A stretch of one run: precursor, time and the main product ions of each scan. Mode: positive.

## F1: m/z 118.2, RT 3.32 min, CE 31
72.1 (100%)

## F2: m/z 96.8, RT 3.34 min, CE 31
55.1 (40%) / 67.2 (8%) / 69.1 (82%) / 79.1 (100%)

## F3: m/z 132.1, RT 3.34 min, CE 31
86.2 (100%)

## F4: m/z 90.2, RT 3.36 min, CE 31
57.1 (2%) / 58.2 (3%) / 59.2 (1%) / 60.6 (6%) /
61.9 (93%) / 72.0 (100%) / 73.1 (4%) / 90.3 (3%)

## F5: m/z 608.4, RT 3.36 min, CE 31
221.2 (1%) / 265.2 (1%) / 309.1 (1%) / 353.1 (2%) /
397.2 (3%) / 441.2 (1%) / 485.2 (1%) / 503.3 (2%) /
547.2 (2%) / 573.3 (1%) / 591.2 (100%)

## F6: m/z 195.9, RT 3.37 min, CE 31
133.1 (1%) / 149.1 (1%) / 151.0 (1%) / 154.1 (1%) /
164.0 (100%) / 167.2 (3%) / 177.0 (3%) / 178.1 (5%) /
179.1 (1%) / 181.6 (2%)

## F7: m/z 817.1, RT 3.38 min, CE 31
270.3 (9%) / 274.1 (9%) / 319.2 (48%) / 330.3 (13%) /
369.2 (9%) / 387.2 (53%) / 430.1 (10%) / 447.2 (30%) /
583.4 (68%) / 584.4 (17%) / 594.1 (19%) / 649.1 (16%) /
655.1 (11%) / 658.1 (26%) / 696.4 (19%) / 750.1 (13%) /
758.6 (100%) / 759.6 (25%) / 760.6 (13%) / 783.4 (9%) /
799.4 (31%) / 800.2 (36%)

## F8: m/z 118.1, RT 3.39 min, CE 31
72.1 (100%)

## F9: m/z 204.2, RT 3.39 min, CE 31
158.1 (73%) / 161.0 (1%) / 169.2 (2%) / 186.0 (100%) /
187.0 (2%)

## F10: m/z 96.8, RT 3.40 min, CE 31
55.1 (45%) / 57.0 (2%) / 67.1 (17%) / 68.1 (10%) /
69.1 (83%) / 79.1 (100%)

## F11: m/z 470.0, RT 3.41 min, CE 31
353.4 (3%) / 394.4 (3%) / 396.1 (100%) / 397.2 (26%) /
398.2 (5%) / 399.2 (3%) / 407.0 (7%) / 409.0 (5%) /
410.3 (5%) / 411.3 (3%) / 423.1 (19%) / 424.1 (6%) /
425.1 (9%) / 426.2 (6%) / 437.1 (4%) / 437.9 (6%) /
441.8 (5%) / 446.8 (3%) / 451.0 (30%) / 452.1 (36%) /
453.1 (12%) / 460.7 (3%)

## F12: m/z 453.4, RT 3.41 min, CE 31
209.2 (12%) / 210.2 (4%) / 226.2 (5%) / 227.2 (1%) /
336.3 (7%) / 337.4 (1%) / 343.4 (1%) / 417.3 (2%) /
435.4 (100%) / 436.4 (26%)

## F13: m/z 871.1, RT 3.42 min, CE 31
518.0 (100%) / 519.0 (26%) / 567.6 (26%) / 595.2 (31%) /
665.6 (34%) / 685.1 (42%) / 708.8 (52%) / 747.9 (35%) /
753.9 (91%) / 783.1 (29%) / 788.9 (50%) / 795.7 (24%) /
801.0 (32%) / 820.4 (65%) / 821.1 (38%) / 824.6 (90%) /
840.7 (46%) / 846.3 (44%) / 847.0 (70%) / 850.3 (32%) /
851.1 (25%) / 859.3 (25%)

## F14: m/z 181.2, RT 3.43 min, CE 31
132.1 (1%) / 133.2 (55%) / 134.1 (100%) / 135.1 (33%) /
136.1 (5%) / 149.1 (4%) / 161.0 (2%) / 162.0 (4%) /
163.0 (3%)

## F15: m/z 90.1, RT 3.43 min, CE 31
57.1 (4%) / 58.3 (1%) / 59.4 (1%) / 61.4 (33%) /
62.1 (29%) / 72.0 (100%) / 73.0 (4%)

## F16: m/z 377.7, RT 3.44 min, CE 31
135.2 (29%) / 241.7 (16%) / 243.1 (26%) / 268.2 (13%) /
269.2 (35%) / 270.3 (15%) / 312.2 (17%) / 313.3 (21%) /
315.1 (20%) / 316.3 (26%) / 319.2 (24%) / 330.1 (18%) /
331.2 (16%) / 332.3 (21%) / 333.2 (64%) / 334.3 (50%) /
335.4 (14%) / 358.4 (13%) / 359.2 (61%) / 360.2 (100%) /
361.7 (23%) / 362.4 (17%)

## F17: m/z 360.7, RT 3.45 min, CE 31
135.1 (5%) / 221.1 (5%) / 288.9 (5%) / 298.2 (13%) /
300.2 (10%) / 303.3 (5%) / 312.3 (27%) / 313.2 (64%) /
314.2 (28%) / 315.2 (9%) / 316.5 (32%) / 317.1 (100%) /
318.0 (9%) / 327.2 (9%) / 328.3 (12%) / 331.0 (5%) /
332.9 (6%) / 340.5 (8%) / 341.2 (14%) / 342.3 (35%) /
343.3 (11%) / 351.6 (10%)

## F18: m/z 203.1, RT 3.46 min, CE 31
97.2 (1%) / 106.0 (1%) / 107.0 (2%) / 112.7 (2%) /
123.2 (2%) / 129.0 (2%) / 140.1 (3%) / 141.3 (2%) /
143.2 (5%) / 156.1 (19%) / 157.4 (5%) / 158.4 (14%) /
159.2 (100%) / 160.1 (11%) / 161.0 (4%) / 167.2 (1%) /
170.2 (2%) / 175.2 (3%) / 182.9 (3%) / 184.2 (14%) /
185.2 (32%) / 186.1 (5%)

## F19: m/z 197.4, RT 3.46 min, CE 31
70.2 (1%) / 124.1 (100%) / 134.1 (1%) / 136.1 (1%) /
151.1 (3%) / 152.2 (2%) / 164.2 (3%) / 165.1 (5%) /
166.1 (6%) / 168.2 (10%) / 169.0 (2%) / 170.1 (1%) /
179.1 (11%) / 180.1 (16%) / 181.2 (21%) / 197.2 (1%)

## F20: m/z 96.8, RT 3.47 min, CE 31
55.2 (33%) / 69.2 (100%) / 77.1 (17%) / 79.1 (31%)

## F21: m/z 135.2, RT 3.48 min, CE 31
73.0 (2%) / 89.1 (100%) / 93.1 (1%) / 107.2 (5%) /
117.0 (2%) / 135.1 (19%)

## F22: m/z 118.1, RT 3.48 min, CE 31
72.1 (100%) / 100.1 (1%)

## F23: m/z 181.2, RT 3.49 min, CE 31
132.1 (4%) / 133.1 (66%) / 134.1 (100%) / 135.1 (27%) /
136.1 (2%) / 149.0 (2%) / 161.1 (3%) / 162.0 (2%) /
163.1 (1%)

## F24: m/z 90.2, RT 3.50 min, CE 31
57.2 (3%) / 58.1 (3%) / 59.0 (1%) / 60.9 (10%) /
62.0 (76%) / 72.1 (100%) / 73.0 (1%) / 90.1 (1%)

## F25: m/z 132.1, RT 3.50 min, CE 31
86.1 (100%)

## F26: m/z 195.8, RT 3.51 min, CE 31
89.0 (2%) / 133.1 (2%) / 134.1 (1%) / 135.1 (2%) /
136.4 (1%) / 137.2 (1%) / 149.0 (3%) / 150.1 (2%) /
151.0 (4%) / 152.2 (1%) / 153.1 (1%) / 154.0 (3%) /
163.3 (19%) / 164.0 (100%) / 165.1 (1%) / 167.1 (2%) /
168.1 (3%) / 177.1 (7%) / 178.0 (14%) / 179.1 (2%) /
181.9 (2%)

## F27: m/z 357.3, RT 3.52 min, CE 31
295.4 (1%) / 340.2 (91%) / 341.3 (1%) / 348.6 (100%)

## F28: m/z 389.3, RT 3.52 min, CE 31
312.4 (12%) / 313.2 (100%) / 314.2 (26%) / 324.4 (6%) /
325.2 (44%) / 326.2 (19%) / 342.4 (5%) / 343.2 (15%) /
344.2 (7%) / 370.4 (12%) / 371.2 (76%) / 372.2 (31%)

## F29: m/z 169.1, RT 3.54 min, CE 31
107.1 (2%) / 109.1 (2%) / 123.2 (3%) / 137.0 (11%) /
141.1 (11%) / 150.1 (79%) / 151.1 (100%) / 152.1 (2%)

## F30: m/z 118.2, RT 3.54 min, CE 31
72.1 (100%)

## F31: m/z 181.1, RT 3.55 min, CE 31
132.2 (4%) / 133.1 (57%) / 134.1 (100%) / 135.1 (24%) /
136.1 (2%) / 149.0 (22%) / 161.0 (3%) / 162.0 (4%) /
163.0 (4%)

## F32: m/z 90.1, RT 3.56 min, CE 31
57.1 (3%) / 58.2 (2%) / 59.4 (1%) / 60.4 (3%) /
61.2 (25%) / 62.0 (69%) / 72.0 (100%) / 73.1 (3%) /
90.3 (2%)

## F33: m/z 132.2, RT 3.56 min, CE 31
86.1 (100%)

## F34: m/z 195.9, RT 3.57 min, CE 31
89.1 (1%) / 133.1 (1%) / 135.2 (1%) / 137.2 (1%) /
149.2 (2%) / 150.2 (1%) / 151.1 (2%) / 154.1 (1%) /
163.3 (11%) / 164.0 (100%) / 167.1 (2%) / 177.1 (6%) /
178.1 (7%) / 179.1 (2%) / 181.8 (2%)

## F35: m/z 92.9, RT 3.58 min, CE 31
61.2 (37%) / 65.0 (18%) / 74.2 (32%) / 75.1 (100%) /
77.1 (23%)

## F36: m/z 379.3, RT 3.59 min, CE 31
244.2 (2%) / 245.1 (3%) / 273.4 (1%) / 362.1 (70%) /
362.7 (2%) / 370.7 (100%)

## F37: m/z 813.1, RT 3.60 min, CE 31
773.9 (7%) / 774.9 (17%) / 776.0 (7%) / 777.1 (16%) /
778.5 (6%) / 780.6 (10%) / 781.3 (11%) / 783.7 (15%) /
784.8 (8%) / 786.8 (15%) / 790.4 (31%) / 791.6 (6%) /
793.8 (5%) / 794.9 (10%) / 795.6 (5%) / 796.8 (13%) /
797.5 (11%) / 799.1 (44%) / 800.2 (22%) / 800.9 (19%) /
802.5 (100%) / 803.8 (7%)

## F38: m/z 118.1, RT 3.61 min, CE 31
72.1 (100%)

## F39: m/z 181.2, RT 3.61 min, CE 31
121.2 (1%) / 132.3 (4%) / 133.1 (63%) / 134.1 (100%) /
135.1 (24%) / 136.2 (2%) / 149.1 (38%) / 161.0 (2%) /
162.0 (4%) / 163.1 (6%) / 164.2 (1%)

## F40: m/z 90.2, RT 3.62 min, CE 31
57.1 (2%) / 58.1 (1%) / 59.5 (2%) / 61.2 (24%) /
62.1 (61%) / 72.1 (100%) / 73.2 (5%) / 90.2 (2%)

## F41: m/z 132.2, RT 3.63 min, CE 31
86.2 (100%)

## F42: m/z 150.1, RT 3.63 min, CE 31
73.1 (1%) / 91.0 (1%) / 103.2 (1%) / 104.2 (5%) /
105.3 (1%) / 107.1 (60%) / 108.2 (2%) / 109.2 (3%) /
117.0 (2%) / 118.0 (2%) / 121.0 (32%) / 122.1 (25%) /
123.1 (100%) / 130.1 (13%) / 131.1 (83%) / 132.1 (98%) /
133.1 (29%) / 134.1 (1%) / 148.1 (2%) / 150.1 (18%)

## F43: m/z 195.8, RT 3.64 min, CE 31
133.1 (1%) / 135.1 (1%) / 149.1 (2%) / 151.1 (2%) /
154.2 (2%) / 163.9 (100%) / 167.2 (2%) / 168.1 (1%) /
177.1 (5%) / 178.1 (10%) / 179.1 (1%) / 181.5 (2%)

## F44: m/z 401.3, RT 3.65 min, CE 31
251.5 (2%) / 273.6 (2%) / 295.6 (2%) / 339.6 (1%) /
384.2 (95%) / 392.7 (100%)

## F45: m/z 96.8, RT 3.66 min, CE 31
55.2 (100%) / 56.3 (2%) / 57.4 (2%) / 66.8 (9%) /
69.1 (86%) / 69.8 (1%) / 79.1 (70%) / 97.0 (4%)

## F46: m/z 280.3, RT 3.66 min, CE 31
205.1 (1%) / 207.2 (6%) / 219.2 (5%) / 234.2 (100%) /
235.2 (17%) / 236.2 (7%) / 237.2 (1%) / 263.3 (1%)

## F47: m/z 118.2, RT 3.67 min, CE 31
72.2 (100%)

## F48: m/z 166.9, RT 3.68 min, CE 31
107.1 (3%) / 109.1 (1%) / 111.2 (1%) / 120.1 (49%) /
121.2 (11%) / 123.2 (5%) / 124.2 (1%) / 125.2 (2%) /
135.0 (100%) / 138.1 (8%) / 139.2 (8%) / 148.1 (3%) /
149.1 (29%) / 150.2 (14%) / 153.0 (3%)

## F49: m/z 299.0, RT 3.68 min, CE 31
149.4 (8%) / 150.1 (100%) / 212.0 (3%) / 280.2 (2%)

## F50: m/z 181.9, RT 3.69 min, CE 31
133.2 (47%) / 134.2 (100%) / 135.1 (38%) / 136.2 (4%) /
140.1 (3%) / 149.0 (2%) / 150.1 (3%) / 161.0 (2%) /
162.0 (3%) / 163.1 (3%) / 164.2 (1%)

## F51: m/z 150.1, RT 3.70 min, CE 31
108.2 (1%) / 121.1 (1%) / 122.2 (15%) / 123.2 (6%) /
130.0 (15%) / 131.1 (84%) / 132.1 (100%) / 133.1 (16%) /
150.2 (17%)

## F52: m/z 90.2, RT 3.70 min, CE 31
57.3 (1%) / 58.4 (3%) / 60.2 (6%) / 61.4 (30%) /
62.1 (39%) / 72.1 (100%) / 73.1 (3%)

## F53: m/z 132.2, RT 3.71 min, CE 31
86.1 (100%)

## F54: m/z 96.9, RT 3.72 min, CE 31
55.2 (100%) / 67.2 (11%) / 68.2 (6%) / 69.2 (77%) /
79.3 (100%) / 97.1 (4%)

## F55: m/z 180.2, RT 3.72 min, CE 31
119.2 (3%) / 121.1 (3%) / 132.2 (3%) / 133.2 (17%) /
134.1 (16%) / 135.2 (3%) / 149.1 (1%) / 151.2 (2%) /
152.2 (1%) / 161.1 (13%) / 163.0 (100%)

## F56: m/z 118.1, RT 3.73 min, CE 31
72.1 (100%)

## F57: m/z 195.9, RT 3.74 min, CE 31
89.1 (1%) / 133.2 (1%) / 149.1 (2%) / 150.1 (2%) /
151.0 (2%) / 163.9 (100%) / 167.1 (3%) / 177.1 (5%) /
178.1 (5%) / 179.1 (3%) / 181.8 (1%)

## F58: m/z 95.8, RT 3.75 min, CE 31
62.9 (8%) / 64.5 (7%) / 67.0 (100%) / 68.2 (9%) /
69.4 (10%) / 81.1 (7%) / 91.1 (12%)

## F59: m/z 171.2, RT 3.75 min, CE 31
72.1 (12%) / 89.1 (100%) / 90.2 (2%) / 124.1 (2%) /
138.9 (2%) / 152.2 (8%) / 153.1 (8%) / 154.1 (1%)

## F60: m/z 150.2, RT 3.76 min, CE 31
74.2 (1%) / 103.4 (2%) / 104.2 (4%) / 107.2 (9%) /
109.1 (1%) / 118.1 (1%) / 119.9 (2%) / 121.0 (22%) /
122.1 (20%) / 123.2 (79%) / 130.1 (15%) / 131.1 (88%) /
132.1 (100%) / 133.1 (36%) / 148.2 (3%) / 150.1 (18%)

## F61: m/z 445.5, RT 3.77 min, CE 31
133.1 (2%) / 177.2 (1%) / 207.5 (1%) / 221.1 (1%) /
229.7 (3%) / 251.8 (6%) / 265.1 (1%) / 273.5 (6%) /
295.5 (6%) / 317.6 (3%) / 339.5 (2%) / 383.4 (1%) /
384.4 (1%) / 392.7 (3%) / 406.1 (1%) / 414.7 (3%) /
428.3 (100%) / 436.7 (56%)

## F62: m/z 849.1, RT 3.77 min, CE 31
534.2 (21%) / 544.2 (17%) / 561.2 (24%) / 562.1 (25%) /
579.2 (51%) / 632.9 (34%) / 633.6 (39%) / 642.1 (100%) /
643.1 (19%) / 672.1 (19%) / 689.3 (38%) / 690.2 (81%) /
691.3 (19%) / 698.5 (96%) / 699.2 (78%) / 707.2 (95%) /
708.2 (45%) / 748.2 (30%) / 767.3 (58%) / 768.1 (17%) /
783.7 (28%) / 836.9 (71%)

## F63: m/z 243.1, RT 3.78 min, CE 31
172.1 (100%) / 173.2 (11%) / 190.1 (1%) / 198.1 (72%) /
199.2 (14%) / 200.0 (76%) / 201.1 (8%) / 216.1 (17%) /
217.2 (2%) / 225.9 (31%) / 227.0 (5%) / 243.1 (16%)

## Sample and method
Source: Rattus norvegicus
Acquired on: Thermo Q Exactive Orbitrap
Study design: Study of cerebral metabolite pools in rat brain after acute cocaine injection and after withdrawal following repeated cocaine, compared with controls.
Material: brain tissue
Method: positive mode, reversed phase C18-PFP
This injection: chromatography: Reversed phase; ACE Excel 2 C18-PFP (100 x 2.1mm, 2um)
Project: Cocaine administration and withdrawal
Repository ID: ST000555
